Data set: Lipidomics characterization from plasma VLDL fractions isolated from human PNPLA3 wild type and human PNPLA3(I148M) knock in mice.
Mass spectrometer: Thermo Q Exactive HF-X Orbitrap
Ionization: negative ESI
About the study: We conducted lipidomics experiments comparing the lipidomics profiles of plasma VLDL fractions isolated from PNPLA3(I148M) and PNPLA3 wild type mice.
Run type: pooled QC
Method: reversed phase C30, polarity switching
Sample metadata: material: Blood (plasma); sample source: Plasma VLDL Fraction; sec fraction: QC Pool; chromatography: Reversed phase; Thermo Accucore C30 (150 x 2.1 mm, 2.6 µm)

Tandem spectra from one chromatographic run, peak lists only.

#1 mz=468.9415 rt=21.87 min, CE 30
59.013 (100)
75.008 (29)
91.021 (25)
104.951 (27)
112.985 (44)
189.096 (25)
338.289 (26)
386.731 (27)
391.870 (27)
424.425 (28)

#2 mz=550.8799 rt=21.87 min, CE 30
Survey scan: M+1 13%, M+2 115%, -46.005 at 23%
53.026 (28)
59.013 (100)
125.919 (31)
202.971 (29)
290.116 (31)
299.114 (30)
343.383 (29)
405.386 (37)
432.705 (35)
482.467 (45)
521.532 (47)

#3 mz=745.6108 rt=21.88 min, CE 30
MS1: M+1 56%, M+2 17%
61.987 (54)
114.852 (29)
245.840 (31)
450.455 (33)
699.604 (100)

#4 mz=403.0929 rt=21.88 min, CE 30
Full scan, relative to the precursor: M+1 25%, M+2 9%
52.050 (10)
56.975 (13)
90.945 (12)
100.933 (49)
101.894 (10)
115.920 (74)
158.975 (62)
162.190 (11)
210.868 (100)
210.881 (45)
358.086 (12)

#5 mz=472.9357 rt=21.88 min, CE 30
59.020 (100)
69.055 (78)
85.033 (75)
151.985 (78)
227.930 (83)
243.744 (94)
280.254 (98)
415.508 (97)

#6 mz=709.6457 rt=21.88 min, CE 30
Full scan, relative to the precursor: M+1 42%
64.097 (60)
68.018 (58)
91.021 (100)
136.073 (67)
254.833 (68)
326.936 (68)
387.155 (84)
466.071 (77)
600.925 (72)

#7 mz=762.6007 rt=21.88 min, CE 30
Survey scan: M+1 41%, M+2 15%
59.013 (4)
61.987 (100)
161.015 (2)
164.828 (1)
296.085 (1)
353.752 (2)
387.879 (2)
554.427 (2)
570.172 (2)

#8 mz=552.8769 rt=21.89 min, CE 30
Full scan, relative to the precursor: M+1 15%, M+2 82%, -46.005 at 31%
59.013 (58)
62.923 (14)
91.021 (100)
162.180 (17)
199.253 (16)
224.809 (14)
291.893 (17)
299.225 (14)
321.668 (17)
434.951 (17)
446.266 (15)
522.534 (19)
537.471 (55)

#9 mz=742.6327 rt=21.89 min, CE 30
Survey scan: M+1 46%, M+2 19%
61.987 (100)
67.910 (5)
96.006 (5)
122.134 (5)
175.040 (4)
211.771 (30)
211.783 (17)
286.742 (5)
332.702 (6)
377.928 (6)
627.640 (6)
647.692 (6)
720.236 (6)
720.930 (6)

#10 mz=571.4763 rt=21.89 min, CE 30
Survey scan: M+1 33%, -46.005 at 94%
51.926 (81)
91.021 (97)
195.830 (80)
207.071 (92)
362.796 (84)
389.726 (100)

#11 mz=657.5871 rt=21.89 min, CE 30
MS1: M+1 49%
57.923 (89)
65.062 (72)
112.985 (86)
122.014 (79)
141.895 (72)
170.853 (77)
251.075 (80)
288.799 (87)
323.051 (100)
409.851 (84)
427.194 (78)
461.324 (88)
528.031 (91)
603.926 (89)

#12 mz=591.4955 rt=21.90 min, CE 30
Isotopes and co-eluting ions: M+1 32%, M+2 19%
51.974 (35)
61.987 (37)
168.082 (45)
296.052 (36)
409.875 (38)
453.987 (40)
470.363 (37)
523.510 (100)

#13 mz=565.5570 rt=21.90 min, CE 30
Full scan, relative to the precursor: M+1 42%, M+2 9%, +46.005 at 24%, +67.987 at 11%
59.013 (100)
91.021 (22)
98.014 (11)
121.002 (11)
261.058 (11)
406.124 (11)
444.414 (10)
481.409 (11)
487.812 (11)
533.647 (11)
535.546 (41)
554.264 (10)
565.557 (89)

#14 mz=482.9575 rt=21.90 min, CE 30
59.013 (100)
72.992 (37)
75.008 (40)
79.021 (34)
91.021 (77)
135.862 (38)
169.117 (33)
174.961 (34)
452.458 (44)
467.394 (77)

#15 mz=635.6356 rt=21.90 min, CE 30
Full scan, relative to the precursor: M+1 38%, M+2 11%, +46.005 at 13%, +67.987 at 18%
59.013 (59)
146.132 (14)
465.982 (14)
513.240 (14)
553.719 (14)
605.627 (14)
635.636 (100)

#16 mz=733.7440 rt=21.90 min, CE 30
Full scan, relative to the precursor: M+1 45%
59.013 (100)
75.890 (17)
78.949 (13)
100.932 (17)
125.000 (13)
141.102 (14)
179.065 (14)
345.050 (16)
485.901 (15)
589.384 (16)
671.402 (16)
703.736 (18)

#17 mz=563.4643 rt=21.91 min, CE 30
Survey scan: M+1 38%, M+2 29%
54.924 (7)
59.013 (8)
76.955 (8)
79.037 (8)
130.101 (8)
210.872 (100)
326.772 (8)
465.473 (9)
495.478 (20)

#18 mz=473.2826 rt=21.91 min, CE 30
61.011 (3)
75.879 (3)
75.932 (4)
77.934 (3)
137.945 (3)
148.998 (3)
276.773 (3)
297.188 (3)
345.765 (4)
358.040 (4)
394.819 (4)
473.282 (100)

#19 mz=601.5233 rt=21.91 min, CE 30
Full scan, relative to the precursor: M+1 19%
127.896 (83)
150.107 (87)
158.015 (81)
162.139 (79)
169.068 (97)
233.060 (74)
242.103 (77)
274.237 (86)
287.903 (82)
364.956 (85)
423.207 (100)
443.525 (85)
494.761 (95)

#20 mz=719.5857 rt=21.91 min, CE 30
50.908 (19)
53.978 (20)
59.013 (100)
61.987 (36)
73.094 (24)
112.004 (23)
182.012 (22)
532.973 (25)
543.087 (24)
554.195 (21)
554.715 (24)
689.720 (25)
717.062 (23)

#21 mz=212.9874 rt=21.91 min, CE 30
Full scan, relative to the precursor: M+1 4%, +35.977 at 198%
61.987 (2)
85.003 (1)
93.033 (1)
128.009 (100)
128.035 (1)
145.086 (1)
152.986 (2)
168.989 (3)

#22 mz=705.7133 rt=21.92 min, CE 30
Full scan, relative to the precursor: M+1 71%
59.013 (100)
139.042 (12)
184.009 (12)
215.251 (11)
221.225 (12)
230.760 (12)
240.293 (12)
333.770 (12)
364.110 (13)
379.701 (13)
535.819 (13)
570.902 (12)
675.699 (20)
705.717 (26)

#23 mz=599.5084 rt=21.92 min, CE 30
62.027 (48)
69.004 (50)
84.003 (46)
91.021 (100)
119.910 (48)
209.927 (54)
291.154 (52)
294.006 (54)
324.953 (55)
410.869 (52)

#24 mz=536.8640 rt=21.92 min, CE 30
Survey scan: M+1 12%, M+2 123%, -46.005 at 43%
59.013 (47)
96.111 (8)
200.876 (7)
210.784 (100)
227.220 (8)
375.233 (7)
408.196 (9)
507.515 (8)

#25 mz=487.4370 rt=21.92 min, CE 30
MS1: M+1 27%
144.053 (31)
187.869 (26)
197.063 (30)
197.875 (29)
210.771 (100)
210.789 (53)

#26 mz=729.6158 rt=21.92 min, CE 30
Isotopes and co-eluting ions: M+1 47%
83.033 (56)
128.009 (76)
148.827 (61)
203.887 (50)
340.674 (55)
340.790 (61)
341.052 (53)
359.194 (55)
395.473 (55)
408.901 (51)
683.610 (100)

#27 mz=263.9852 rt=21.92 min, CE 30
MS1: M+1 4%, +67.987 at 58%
61.987 (7)
73.998 (1)
128.009 (100)
169.998 (2)
193.827 (1)
195.997 (4)
214.195 (1)
250.267 (1)

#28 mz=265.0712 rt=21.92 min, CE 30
61.987 (7)
83.973 (5)
96.959 (25)
112.985 (15)
128.009 (9)
129.013 (15)
210.228 (100)
210.239 (16)
210.250 (6)
260.751 (6)

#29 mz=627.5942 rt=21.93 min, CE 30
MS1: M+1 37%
91.021 (26)
110.067 (10)
135.005 (11)
143.865 (11)
167.941 (13)
210.961 (32)
210.974 (100)
251.289 (11)
342.166 (12)
360.944 (11)
433.476 (11)
459.055 (12)
545.865 (12)

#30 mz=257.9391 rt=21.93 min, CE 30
62.036 (1)
79.969 (1)
86.924 (1)
128.009 (10)
197.956 (1)
210.213 (5)
210.225 (17)
217.226 (1)
257.939 (100)
